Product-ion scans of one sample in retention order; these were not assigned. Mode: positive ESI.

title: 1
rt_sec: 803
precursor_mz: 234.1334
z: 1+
56.908: 570
68.878: 241
70.955: 142
81.052: 210
83.065: 266
91.115: 204
95.048: 270
105.019: 144
107.032: 146
109.063: 301
119.036: 232
121.163: 452
123.041: 228
131.147: 239
133.088: 206
135.068: 316
147.039: 174
149.054: 405
159.047: 231
161.129: 143
163.144: 314
173.085: 196
177.032: 298
187.184: 180
191.030: 324
205.026: 270
215.042: 438
218.155: 999

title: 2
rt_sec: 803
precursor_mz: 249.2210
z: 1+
57.012: 449
59.078: 195
80.934: 110
83.035: 111
104.996: 211
107.124: 128
109.085: 230
118.053: 302
119.062: 140
121.118: 172
123.070: 112
133.061: 241
135.100: 123
137.013: 227
143.073: 296
147.146: 187
149.046: 185
161.051: 672
171.158: 178
174.968: 164
189.078: 163
193.122: 999
203.125: 122
207.078: 101
216.039: 131
221.124: 210
231.074: 256
234.059: 201

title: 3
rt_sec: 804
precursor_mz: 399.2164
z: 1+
57.029: 57
83.055: 28
88.045: 43
101.030: 32
119.119: 999
120.063: 607
199.102: 48
200.034: 28
300.185: 21

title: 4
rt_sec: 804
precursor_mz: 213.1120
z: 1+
54.951: 690
56.965: 999
66.981: 160
68.995: 990
78.998: 161
81.097: 316
83.112: 472
84.991: 175
95.104: 245
97.085: 439
99.003: 424
107.026: 264
109.032: 228
111.124: 415
121.144: 262
124.940: 229
126.030: 154
129.152: 240
131.008: 239
137.076: 133
141.148: 268
142.967: 226
152.980: 173
157.006: 420
171.000: 215
177.072: 147
185.030: 212
195.128: 349

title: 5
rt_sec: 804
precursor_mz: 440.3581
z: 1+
56.945: 421
58.987: 445
71.000: 509
85.091: 690
89.033: 999
95.037: 114
96.968: 266
101.083: 127
109.022: 114
111.034: 122
119.159: 562
133.042: 952
141.904: 126
163.978: 148
168.017: 155
173.124: 143
177.095: 271
184.138: 124
202.122: 162
209.988: 126
283.121: 192
299.147: 166
324.994: 118
338.281: 176
387.303: 158
405.300: 139
422.082: 199
423.148: 303

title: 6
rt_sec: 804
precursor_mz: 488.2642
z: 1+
69.013: 25
74.070: 363
100.913: 27
102.056: 43
119.056: 999
121.081: 22
129.077: 29
134.967: 184
143.108: 26
203.083: 44
281.101: 28
295.178: 39
327.075: 24
415.127: 22
470.167: 33
471.255: 41

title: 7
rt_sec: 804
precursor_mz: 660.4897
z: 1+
71.015: 253
73.021: 47
83.038: 120
85.098: 290
87.029: 127
89.083: 941
99.091: 97
117.019: 129
130.863: 50
133.047: 999
147.078: 43
175.206: 55
177.101: 326
209.082: 45
219.207: 53
229.248: 95
257.979: 65
273.178: 95
279.284: 55
382.206: 44
503.306: 45
528.713: 68
569.046: 67
586.062: 54
599.566: 43
604.210: 63
642.208: 88
643.541: 155

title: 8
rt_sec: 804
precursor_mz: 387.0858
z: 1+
73.054: 180
74.035: 136
83.014: 94
91.027: 116
148.878: 140
149.184: 162
161.865: 96
166.996: 344
169.081: 141
175.056: 121
205.072: 108
221.141: 239
223.113: 416
225.010: 662
226.092: 415
227.000: 999
229.000: 162
238.863: 154
239.223: 189
239.996: 158
241.029: 598
297.207: 178
299.076: 256
300.747: 128
301.067: 153
327.026: 116
331.063: 740
369.163: 188

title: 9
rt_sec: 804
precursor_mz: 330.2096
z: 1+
56.991: 52
69.015: 47
71.017: 37
84.996: 40
95.030: 50
96.974: 122
98.988: 999
109.067: 54
110.986: 42
121.057: 51
123.098: 31
149.014: 48
162.934: 34
175.007: 129
176.985: 73
187.043: 57
208.993: 44
215.109: 31
221.171: 40
222.045: 98
225.965: 50
227.028: 32
238.989: 35
240.142: 145
254.971: 55
273.019: 36
293.122: 40
311.244: 84

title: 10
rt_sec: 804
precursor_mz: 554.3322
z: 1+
73.060: 140
89.075: 118
102.099: 161
138.068: 180
151.024: 190
168.998: 141
221.059: 155
222.158: 144
223.135: 216
225.167: 184
227.035: 247
228.036: 141
239.142: 117
240.144: 260
241.110: 444
242.095: 291
242.982: 122
256.231: 137
296.111: 214
296.978: 192
299.241: 131
302.163: 150
314.178: 210
354.232: 999
370.949: 179
373.098: 287
483.298: 156
536.259: 209

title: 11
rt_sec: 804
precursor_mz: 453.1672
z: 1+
56.965: 107
58.967: 110
70.989: 98
85.060: 131
89.100: 172
100.082: 225
119.106: 90
133.024: 291
138.058: 150
142.088: 761
156.090: 525
177.105: 137
184.116: 302
195.171: 211
210.211: 308
239.218: 219
281.124: 83
296.771: 110
314.253: 98
353.074: 98
354.250: 999
383.425: 105
394.227: 223
412.107: 102
418.290: 113
419.311: 89
422.449: 100
436.208: 280

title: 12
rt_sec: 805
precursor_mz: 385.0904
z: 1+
72.982: 199
74.023: 160
91.021: 231
98.951: 136
102.087: 67
119.126: 250
120.086: 82
123.014: 90
149.090: 198
149.950: 130
167.133: 185
168.037: 146
219.049: 61
221.036: 263
222.089: 271
225.006: 855
225.966: 999
226.950: 69
227.263: 60
228.098: 120
238.959: 275
240.111: 334
295.169: 71
296.115: 210
298.979: 93
300.114: 255
314.169: 61
327.091: 79

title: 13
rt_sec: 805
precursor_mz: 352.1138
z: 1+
56.996: 57
58.982: 38
67.022: 41
71.105: 56
81.059: 122
84.046: 55
85.078: 40
89.055: 137
95.060: 40
99.001: 999
101.070: 71
102.004: 63
121.108: 42
123.101: 204
124.108: 181
133.076: 78
135.988: 68
137.951: 828
143.063: 81
148.865: 47
163.996: 38
173.033: 48
195.081: 48
202.214: 86
256.076: 61
292.177: 46
303.120: 58
335.394: 43

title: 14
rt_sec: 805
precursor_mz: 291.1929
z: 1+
44.941: 91
54.914: 91
57.005: 319
71.020: 149
80.968: 157
85.006: 244
89.031: 180
95.124: 216
105.059: 235
109.086: 306
121.062: 999
123.046: 304
135.075: 91
149.021: 106
150.993: 131
159.044: 144
160.968: 98
175.088: 283
197.035: 270
199.126: 102
213.104: 101
217.091: 231
231.096: 96
235.116: 139
245.102: 122
249.167: 662
255.246: 150
273.204: 260

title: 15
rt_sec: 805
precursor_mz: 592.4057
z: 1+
85.060: 502
88.980: 923
111.020: 266
119.092: 236
121.034: 310
123.078: 178
133.089: 967
147.147: 152
165.043: 457
175.014: 228
179.003: 178
190.987: 199
193.037: 181
205.158: 283
211.257: 202
235.201: 229
249.122: 999
293.113: 254
363.225: 390
406.123: 203
444.177: 207
448.044: 186
537.717: 179
557.327: 522
574.602: 242
574.957: 230
575.315: 409
587.429: 156

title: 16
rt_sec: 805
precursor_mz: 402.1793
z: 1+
72.994: 87
80.959: 62
90.978: 70
92.061: 57
99.025: 999
100.029: 251
123.061: 52
148.947: 194
149.970: 94
156.929: 82
167.135: 99
168.067: 65
171.102: 132
185.093: 78
221.113: 215
222.119: 298
225.034: 475
226.039: 563
227.096: 52
239.097: 304
240.107: 348
295.121: 152
295.738: 75
296.062: 462
299.008: 78
300.041: 222
313.064: 78
314.129: 196

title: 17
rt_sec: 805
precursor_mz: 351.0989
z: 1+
56.966: 301
81.033: 240
84.036: 246
95.022: 173
101.088: 877
102.087: 554
105.002: 253
109.077: 330
124.138: 489
125.049: 414
133.062: 323
136.103: 999
137.088: 616
139.057: 211
143.054: 205
144.933: 169
149.042: 269
172.001: 189
180.929: 229
202.132: 622
228.080: 425
231.154: 191
284.192: 170
284.746: 343
291.055: 167
295.210: 538
309.008: 287
333.089: 416

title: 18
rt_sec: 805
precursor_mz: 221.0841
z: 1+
54.941: 32
56.954: 82
68.963: 46
72.990: 201
74.943: 51
80.991: 49
89.007: 29
91.013: 205
92.067: 29
93.029: 96
95.072: 73
107.065: 38
109.038: 41
111.072: 36
121.047: 66
135.020: 36
139.131: 34
144.019: 37
145.033: 54
149.061: 999
163.017: 47
167.068: 44
177.044: 58
181.039: 51
195.057: 37
204.957: 39
208.206: 62
209.059: 103

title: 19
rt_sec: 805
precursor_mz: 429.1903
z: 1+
57.019: 31
70.970: 73
72.970: 162
80.963: 52
83.076: 31
90.977: 125
99.046: 372
111.129: 30
119.104: 255
121.087: 53
122.974: 79
133.070: 999
139.006: 68
140.059: 61
149.022: 173
167.078: 82
185.145: 85
186.068: 98
203.009: 232
204.134: 234
205.075: 61
208.972: 144
225.015: 46
324.882: 35
340.966: 144
358.893: 628
410.975: 45
411.427: 36

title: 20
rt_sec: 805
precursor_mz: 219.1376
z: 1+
44.931: 122
55.923: 43
83.014: 110
84.045: 82
88.044: 60
89.075: 25
90.047: 28
100.059: 999
101.066: 86
101.996: 64
107.031: 29
111.117: 160
112.025: 222
127.144: 30
128.062: 32
130.038: 38
133.139: 24
145.928: 29
154.960: 79
156.041: 323
162.078: 39
173.000: 65
173.999: 138
175.932: 30
189.977: 52
200.112: 25
203.071: 37
217.272: 47

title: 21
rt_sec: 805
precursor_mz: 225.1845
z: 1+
54.953: 999
56.939: 112
67.024: 35
68.953: 117
71.006: 28
78.992: 127
81.053: 370
83.056: 51
85.107: 38
90.991: 24
95.039: 115
97.003: 46
99.050: 35
105.028: 660
107.098: 24
109.049: 62
111.037: 25
123.103: 47
137.157: 48
141.120: 25
146.975: 102
150.961: 32
165.025: 25
169.038: 43
179.045: 29
197.079: 51
207.076: 59
209.014: 29

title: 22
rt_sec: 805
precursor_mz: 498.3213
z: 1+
70.946: 145
85.070: 189
89.035: 245
102.099: 999
115.001: 100
123.098: 218
132.960: 270
177.047: 112
183.998: 79
198.862: 86
202.037: 165
216.004: 136
271.051: 91
283.091: 203
317.938: 74
354.104: 80
357.079: 108
385.345: 77
391.823: 92
412.187: 93
421.093: 359
427.143: 131
445.238: 148
450.994: 91
452.174: 103
463.243: 85
480.335: 84
485.389: 105

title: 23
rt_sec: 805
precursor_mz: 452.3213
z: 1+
89.097: 749
107.057: 244
119.137: 424
121.052: 320
123.108: 679
143.055: 182
145.043: 970
148.977: 211
155.125: 622
157.176: 220
163.067: 999
166.878: 206
217.151: 321
235.111: 192
238.873: 175
255.048: 484
260.873: 350
272.940: 240
284.863: 275
317.301: 820
323.139: 218
336.289: 227
355.971: 197
379.193: 264
399.167: 199
416.384: 187
434.115: 325
434.465: 265

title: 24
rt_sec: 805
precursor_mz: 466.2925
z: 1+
85.940: 57
97.123: 37
102.067: 67
104.062: 654
110.990: 47
123.050: 106
125.091: 40
132.999: 75
135.083: 70
141.139: 247
151.022: 36
178.828: 63
179.199: 73
184.084: 999
199.192: 37
202.075: 56
250.026: 63
255.196: 45
276.954: 37
336.924: 45
343.016: 51
345.178: 36
363.042: 143
378.303: 42
393.171: 314
433.217: 49
448.232: 173
454.060: 37

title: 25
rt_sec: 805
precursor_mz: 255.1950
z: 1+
55.017: 49
56.995: 193
69.038: 182
70.999: 88
81.059: 110
83.049: 115
85.043: 64
95.064: 124
97.029: 97
99.069: 53
107.020: 74
109.134: 87
111.143: 59
121.111: 90
123.038: 82
135.146: 72
137.139: 53
143.004: 49
149.079: 50
157.034: 213
173.079: 53
181.115: 78
185.132: 60
195.132: 170
199.114: 478
213.164: 81
237.212: 71
255.193: 999

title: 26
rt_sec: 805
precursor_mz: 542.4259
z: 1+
56.983: 259
71.014: 295
84.065: 261
85.039: 382
89.104: 999
99.961: 195
101.075: 384
119.099: 204
123.124: 292
133.044: 911
183.970: 425
199.156: 278
283.135: 256
283.738: 218
307.115: 191
327.221: 625
339.838: 211
385.206: 186
449.886: 260
453.232: 245
471.160: 204
480.007: 210
482.223: 279
483.310: 331
506.148: 268
514.457: 204
525.374: 482
536.387: 380

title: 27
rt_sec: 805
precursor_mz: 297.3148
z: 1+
55.003: 217
57.040: 412
66.949: 99
68.943: 285
71.101: 230
72.990: 281
81.062: 187
83.076: 210
85.067: 167
91.034: 277
92.954: 111
95.011: 239
97.064: 177
109.057: 200
111.045: 140
121.103: 170
123.115: 115
133.044: 768
135.121: 148
149.016: 97
224.999: 366
226.031: 199
227.022: 999
229.146: 147
241.087: 245
279.231: 353
280.938: 249
283.032: 321

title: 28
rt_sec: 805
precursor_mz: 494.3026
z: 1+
81.072: 59
101.986: 41
104.105: 150
119.115: 137
133.141: 77
134.996: 86
136.057: 244
179.176: 67
181.098: 43
184.074: 414
207.169: 41
223.169: 40
284.777: 40
307.226: 46
308.844: 49
334.706: 43
335.218: 66
365.122: 95
403.136: 181
421.000: 74
421.323: 100
434.275: 48
437.873: 42
459.210: 332
459.535: 141
476.224: 152
477.193: 50
494.300: 999

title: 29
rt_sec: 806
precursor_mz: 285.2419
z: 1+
54.941: 424
57.019: 867
69.028: 546
71.091: 624
81.025: 874
83.972: 870
85.024: 890
97.123: 373
99.059: 999
109.037: 773
123.129: 614
125.064: 382
142.110: 479
143.091: 530
144.037: 504
145.122: 443
159.947: 645
161.013: 376
173.001: 381
187.181: 392
211.221: 413
216.005: 541
225.137: 734
227.205: 375
239.123: 648
243.113: 470
267.117: 655
268.934: 850

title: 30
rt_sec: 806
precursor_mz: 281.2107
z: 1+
54.898: 41
56.923: 156
60.958: 46
69.009: 149
70.973: 43
72.993: 91
80.996: 58
83.106: 118
85.029: 64
91.073: 96
95.020: 126
97.093: 52
105.052: 51
111.120: 51
113.054: 45
119.143: 47
123.071: 80
133.036: 999
135.009: 250
137.055: 37
149.018: 46
150.018: 71
151.068: 106
165.020: 34
224.943: 38
263.186: 55
264.984: 89
267.053: 126

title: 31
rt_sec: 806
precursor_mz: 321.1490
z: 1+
56.988: 152
68.972: 235
81.024: 287
83.119: 245
93.013: 188
94.978: 361
98.917: 999
104.995: 215
107.074: 249
109.073: 349
111.140: 142
121.069: 359
123.131: 581
133.141: 186
149.146: 620
151.029: 177
155.145: 176
156.950: 135
170.934: 221
173.170: 155
175.083: 145
181.094: 133
233.172: 335
247.188: 166
256.992: 195
275.215: 266
285.265: 282
303.298: 811

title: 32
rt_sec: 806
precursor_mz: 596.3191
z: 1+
91.072: 48
108.040: 142
111.000: 159
119.076: 340
119.956: 69
121.141: 138
133.062: 324
148.989: 144
184.096: 999
210.095: 52
213.009: 201
221.918: 47
284.181: 43
340.088: 105
357.431: 53
385.258: 55
398.233: 82
409.197: 59
410.239: 175
424.321: 48
427.165: 40
437.149: 49
451.302: 100
494.359: 41
502.008: 70
560.581: 51
561.341: 68
578.249: 60

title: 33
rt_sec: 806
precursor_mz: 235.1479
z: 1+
54.950: 22
56.969: 999
67.071: 23
69.023: 22
81.109: 40
91.057: 71
93.099: 21
95.031: 69
101.117: 22
105.048: 50
107.027: 39
119.109: 21
121.041: 27
123.103: 82
133.126: 46
135.087: 34
137.039: 21
147.053: 46
161.133: 44
163.078: 24
175.220: 39
179.073: 982
193.037: 27
217.150: 58

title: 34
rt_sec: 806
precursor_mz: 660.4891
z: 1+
70.896: 168
83.051: 116
85.122: 663
89.088: 999
102.007: 135
105.003: 121
109.148: 244
119.112: 252
121.106: 135
122.975: 252
133.097: 501
133.970: 240
146.956: 162
177.111: 127
178.101: 160
242.973: 237
257.200: 129
313.256: 159
333.186: 166
357.323: 151
361.054: 214
449.468: 126
449.986: 167
504.578: 141
561.397: 155
643.437: 314
644.287: 138
644.661: 233

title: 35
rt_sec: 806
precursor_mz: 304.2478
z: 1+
54.926: 327
57.970: 324
71.071: 136
72.974: 233
81.103: 285
83.114: 207
85.064: 374
91.059: 567
95.054: 198
99.046: 389
109.130: 270
113.086: 999
123.109: 134
127.089: 125
147.043: 142
149.112: 187
155.916: 154
174.957: 213
199.027: 357
202.113: 131
203.016: 164
212.168: 729
215.130: 193
244.193: 188
269.168: 309
276.199: 185
286.122: 460
286.940: 271

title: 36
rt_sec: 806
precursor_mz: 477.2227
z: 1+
72.990: 29
119.111: 999
133.034: 146
135.077: 98
149.049: 93
149.956: 72
150.985: 52
167.068: 98
167.991: 38
176.991: 59
186.117: 31
221.100: 94
221.996: 55
225.022: 137
226.085: 111
227.031: 27
239.050: 157
240.061: 134
265.112: 107
279.105: 34
295.153: 76
296.028: 114
299.040: 115
300.064: 129
356.081: 35
369.197: 57
370.140: 180
383.160: 215

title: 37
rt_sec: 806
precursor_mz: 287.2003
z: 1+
54.946: 210
56.965: 420
68.948: 383
81.023: 195
85.059: 168
95.112: 171
97.000: 145
99.028: 999
111.063: 424
113.095: 186
119.052: 176
135.000: 190
145.155: 180
160.890: 143
162.049: 310
163.107: 156
171.103: 216
173.049: 202
174.963: 296
199.155: 147
213.158: 244
226.938: 245
227.283: 299
229.215: 166
231.230: 209
241.049: 190
245.172: 217
269.196: 867

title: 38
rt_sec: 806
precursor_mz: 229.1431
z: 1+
54.953: 77
57.016: 36
66.965: 66
69.001: 122
73.000: 29
81.032: 25
82.974: 69
88.072: 38
93.036: 27
95.089: 70
97.057: 32
99.094: 25
100.008: 999
101.028: 22
105.127: 33
108.047: 153
109.114: 65
111.034: 26
114.117: 116
115.027: 90
144.981: 22
146.984: 23
150.959: 58
159.034: 39
169.110: 26
173.074: 64
183.105: 24
187.042: 22

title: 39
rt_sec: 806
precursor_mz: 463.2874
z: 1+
73.039: 195
74.013: 42
91.071: 164
92.121: 46
95.053: 59
119.077: 41
119.937: 47
123.067: 53
135.099: 36
149.067: 182
150.032: 88
167.016: 138
168.002: 56
191.162: 92
223.083: 92
225.221: 68
245.032: 60
253.175: 45
299.050: 72
341.065: 44
342.000: 159
351.075: 40
359.021: 488
360.022: 999
365.323: 137
430.139: 475
445.315: 103
445.809: 39

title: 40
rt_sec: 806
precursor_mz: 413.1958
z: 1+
57.065: 57
69.003: 60
71.026: 47
81.030: 60
82.980: 111
85.096: 55
100.097: 38
101.076: 58
107.107: 56
111.011: 176
114.972: 64
119.088: 663
123.101: 125
129.077: 113
133.070: 999
135.116: 40
146.969: 42
170.923: 55
184.161: 37
195.055: 34
202.044: 67
212.963: 51
279.094: 118
283.165: 61
293.154: 34
301.294: 130
353.129: 40
395.276: 103

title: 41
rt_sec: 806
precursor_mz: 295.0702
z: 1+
56.947: 152
73.063: 217
81.014: 28
83.116: 39
85.029: 38
91.024: 221
95.063: 45
103.052: 26
109.101: 26
123.121: 50
133.096: 72
137.039: 57
151.007: 27
161.071: 43
165.014: 58
175.142: 27
179.182: 29
193.120: 71
204.199: 30
217.051: 93
221.121: 91
222.038: 75
225.049: 999
226.974: 154
239.200: 69
249.189: 39
267.118: 43
277.271: 59

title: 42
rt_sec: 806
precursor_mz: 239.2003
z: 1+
54.978: 116
56.959: 540
67.021: 121
68.950: 165
71.009: 114
73.024: 251
81.045: 200
83.014: 168
84.971: 115
89.066: 274
94.960: 331
105.017: 365
109.051: 243
119.027: 219
121.082: 176
123.070: 360
133.020: 151
137.072: 266
147.120: 158
150.993: 100
153.003: 112
163.149: 140
165.100: 224
183.062: 143
193.116: 184
197.158: 173
203.055: 116
221.124: 999

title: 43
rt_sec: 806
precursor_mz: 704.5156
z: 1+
71.010: 403
82.977: 150
87.097: 119
89.058: 999
97.058: 106
99.084: 164
117.052: 255
133.094: 810
141.038: 103
167.008: 135
177.052: 647
184.030: 90
221.154: 88
223.108: 92
226.818: 88
229.189: 96
273.254: 106
428.396: 93
441.517: 85
445.238: 135
457.237: 92
496.018: 85
499.231: 86
513.150: 134
565.052: 138
625.208: 101
686.673: 76
687.411: 81

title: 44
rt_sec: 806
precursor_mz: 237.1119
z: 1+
54.940: 407
57.000: 999
58.919: 294
69.016: 442
81.049: 434
83.056: 655
90.986: 333
93.069: 284
95.078: 654
105.060: 516
107.047: 342
108.983: 289
111.042: 514
121.096: 561
125.129: 527
133.000: 441
135.110: 562
149.073: 291
161.120: 245
163.119: 288
177.081: 309
179.138: 231
181.159: 795
190.972: 235
195.027: 462
209.119: 363
219.133: 822
219.962: 304

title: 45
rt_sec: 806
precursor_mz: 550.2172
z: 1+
149.031: 279
169.027: 289
221.054: 772
222.144: 600
223.089: 681
224.071: 221
225.127: 684
226.036: 518
227.011: 470
228.049: 282
239.063: 944
240.062: 999
241.120: 653
241.832: 184
242.133: 238
296.188: 607
296.976: 203
297.288: 403
298.140: 610
299.022: 200
300.022: 355
301.173: 205
302.015: 280
358.105: 200
371.087: 293
371.986: 340
493.175: 205
535.342: 309

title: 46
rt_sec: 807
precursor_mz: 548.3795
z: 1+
85.010: 653
89.005: 748
99.008: 131
119.088: 170
120.014: 207
120.989: 269
130.137: 130
130.951: 165
133.101: 999
134.059: 151
146.879: 261
159.064: 220
164.949: 257
177.086: 341
193.137: 142
205.144: 706
247.000: 191
249.218: 753
293.238: 278
302.194: 143
402.684: 142
425.305: 174
447.026: 170
478.432: 162
487.071: 127
512.195: 278
530.427: 351
531.357: 286

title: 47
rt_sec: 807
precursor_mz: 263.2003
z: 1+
55.018: 193
56.950: 291
67.015: 178
69.067: 255
70.981: 170
80.984: 319
83.006: 266
95.055: 669
105.129: 188
107.048: 225
109.032: 392
111.049: 193
112.999: 144
119.125: 181
123.030: 351
133.023: 999
135.055: 236
147.113: 162
149.140: 161
151.022: 230
160.954: 180
164.977: 267
187.030: 152
189.027: 237
202.999: 165
217.084: 153
220.997: 220
245.069: 193

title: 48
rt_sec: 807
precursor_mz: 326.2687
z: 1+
56.928: 681
58.933: 999
68.994: 114
70.996: 206
81.090: 108
85.047: 257
88.067: 256
89.096: 229
115.120: 104
116.962: 251
121.044: 288
133.121: 105
134.992: 112
151.920: 101
153.992: 101
165.073: 359
167.061: 102
183.131: 328
193.124: 109
207.154: 253
221.077: 210
238.031: 150
266.260: 127
269.101: 118
280.205: 131
284.170: 151
308.130: 195
309.172: 582

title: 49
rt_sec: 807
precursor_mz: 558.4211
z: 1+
58.971: 146
71.027: 228
81.007: 85
82.992: 122
85.061: 199
86.987: 107
88.090: 137
89.063: 658
97.074: 94
116.917: 98
119.052: 673
124.128: 105
133.079: 999
154.877: 93
175.040: 93
177.050: 297
215.274: 108
352.189: 108
369.081: 107
385.677: 89
397.446: 282
413.816: 93
415.288: 188
417.233: 109
464.086: 96
487.261: 149
497.171: 92
540.288: 194

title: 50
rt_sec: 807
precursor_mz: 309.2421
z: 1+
56.963: 453
58.934: 999
68.958: 82
81.072: 151
83.020: 155
84.960: 509
107.036: 87
109.031: 137
115.002: 526
121.050: 110
123.008: 477
127.091: 77
133.094: 106
137.152: 123
139.037: 78
145.136: 71
161.081: 82
165.011: 100
175.073: 181
179.060: 140
193.084: 142
196.963: 79
202.080: 79
207.079: 198
221.094: 570
249.247: 100
253.067: 172
291.262: 123

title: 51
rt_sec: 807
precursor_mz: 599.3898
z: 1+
102.036: 290
123.075: 184
124.152: 109
129.034: 77
133.044: 193
184.061: 794
197.094: 78
209.172: 83
216.024: 558
245.081: 151
286.075: 97
287.117: 75
298.240: 999
324.137: 81
333.264: 85
343.047: 102
355.197: 225
369.036: 100
385.015: 118
385.351: 153
399.013: 77
419.092: 77
459.382: 97
499.448: 143
534.975: 154
558.978: 106
581.601: 134
582.096: 86

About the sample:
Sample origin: Homo sapiens
Mass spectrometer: Orbitrap Eclipse
Material: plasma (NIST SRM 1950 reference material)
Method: MS/MS in quadrupole linear ion trap
Title: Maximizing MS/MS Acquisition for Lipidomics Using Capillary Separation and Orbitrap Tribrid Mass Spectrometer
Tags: lipidomics, nanoLC, tribrid instrument
